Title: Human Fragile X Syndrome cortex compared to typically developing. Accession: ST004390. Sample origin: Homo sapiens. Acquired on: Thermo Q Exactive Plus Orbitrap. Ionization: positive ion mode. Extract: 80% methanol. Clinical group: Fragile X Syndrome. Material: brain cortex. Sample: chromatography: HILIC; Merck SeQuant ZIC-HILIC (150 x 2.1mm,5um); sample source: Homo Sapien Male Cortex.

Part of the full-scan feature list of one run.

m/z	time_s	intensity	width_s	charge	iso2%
242.100	247	2.4e6	40	1	-
273.059	248	1.1e6	20	1	-
104.107	250	2.6e6	7	-	-
171.113	250	1.7e6	13	-	-
111.092	251	1.6e6	9	-	-
169.097	251	8.8e5	20	1	-
260.160	251	7.0e5	45	1	-
137.046	253	8.1e6	19	1	-
251.077	253	4.1e6	19	1	-
257.113	254	3.9e7	23	1	1
176.038	254	7.1e5	25	1	-
114.092	254	6.6e5	20	-	-
113.108	256	2.9e6	13	-	-
220.118	257	3.9e7	40	1	1
212.103	257	5.7e6	49	1	-
139.123	257	2.1e6	36	-	-
148.043	257	1.5e6	20	-	-
219.134	257	1.0e6	40	1	-
191.048	257	6.9e5	27	-	-
178.123	258	1.2e7	61	1	1
229.064	258	1.7e6	27	1	5
184.097	258	8.4e5	40	-	-
210.196	258	6.9e5	193	-	-
115.070	260	2.3e6	7	-	-
202.107	260	1.9e6	37	-	-
130.159	261	9.7e5	86	-	-
215.139	263	1.8e6	29	1	-
134.027	264	6.2e6	23	1	-
144.982	264	4.0e6	6	-	-
88.022	264	2.7e6	26	1	5
146.980	264	1.9e6	6	-	-
136.062	266	7.8e6	19	1	-
90.055	266	6.5e5	25	-	-
118.086	267	8.4e6	174	1	77
104.107	267	3.9e6	6	-	-
111.092	267	3.4e6	13	1	-
139.123	267	2.8e6	10	-	-
155.154	267	2.1e6	7	-	-
178.053	267	1.3e6	45	1	-
185.111	267	1.0e6	12	-	-
